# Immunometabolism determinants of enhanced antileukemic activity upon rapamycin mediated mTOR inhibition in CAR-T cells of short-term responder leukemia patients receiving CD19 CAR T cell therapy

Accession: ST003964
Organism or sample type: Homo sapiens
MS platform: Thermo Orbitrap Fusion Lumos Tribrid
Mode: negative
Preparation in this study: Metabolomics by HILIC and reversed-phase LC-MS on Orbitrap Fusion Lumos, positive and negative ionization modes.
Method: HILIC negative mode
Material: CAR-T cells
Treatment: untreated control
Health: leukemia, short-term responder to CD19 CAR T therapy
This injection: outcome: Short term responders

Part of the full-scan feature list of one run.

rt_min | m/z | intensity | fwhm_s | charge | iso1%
10.29 | 114.020 | 5.1e4 | 28 | - | -
10.29 | 100.004 | 5.1e4 | 27 | - | -
10.31 | 310.902 | 7.2e4 | 16 | - | -
10.32 | 333.074 | 1.7e5 | 11 | 1 | 11
10.32 | 269.081 | 1.5e5 | 8 | 1 | 9
10.32 | 236.971 | 8.1e4 | 23 | - | -
10.32 | 270.926 | 5.3e4 | 17 | - | -
10.32 | 115.040 | 1.9e5 | 6 | - | -
10.32 | 138.020 | 9.7e4 | 35 | - | -
10.32 | 314.929 | 9.5e4 | 20 | - | -
10.32 | 325.184 | 4.7e4 | 22 | - | -
10.32 | 214.969 | 4.2e4 | 22 | - | -
10.33 | 174.954 | 2.1e5 | 24 | - | -
10.33 | 232.979 | 1.8e5 | 19 | - | -
10.33 | 158.993 | 9.4e4 | 22 | - | -
10.33 | 237.950 | 8.9e4 | 18 | - | -
10.33 | 157.087 | 7.7e4 | 29 | - | -
10.33 | 211.076 | 5.9e4 | 11 | - | -
10.33 | 239.945 | 5.7e4 | 17 | - | -
10.33 | 129.019 | 5.1e4 | 28 | - | -
10.33 | 99.972 | 4.6e4 | 24 | - | -
10.34 | 126.020 | 2.3e5 | 5 | - | -
10.34 | 234.976 | 2.1e5 | 25 | - | -
10.34 | 254.961 | 1.9e5 | 15 | - | -
10.34 | 201.026 | 1.2e5 | 25 | - | -
10.34 | 239.970 | 7.5e4 | 48 | - | -
10.34 | 82.030 | 6.0e4 | 4 | - | -
10.34 | 237.091 | 5.8e4 | 13 | - | -
10.35 | 144.030 | 2.7e5 | 5 | - | -
10.35 | 132.868 | 8.1e4 | 26 | - | -
10.35 | 159.066 | 7.5e4 | 13 | - | -
10.35 | 78.959 | 6.2e4 | 20 | - | -
10.36 | 94.925 | 4.5e5 | 2 | - | -
10.36 | 119.947 | 2.9e5 | 2 | - | -
10.36 | 165.019 | 2.9e5 | 6 | 1 | 7
10.36 | 191.020 | 2.1e5 | 10 | - | -
10.36 | 121.030 | 2.0e5 | 27 | - | -
10.36 | 263.950 | 2.0e5 | 2 | - | -
10.36 | 173.004 | 1.8e5 | 2 | - | -
10.36 | 96.970 | 1.5e5 | 18 | - | -
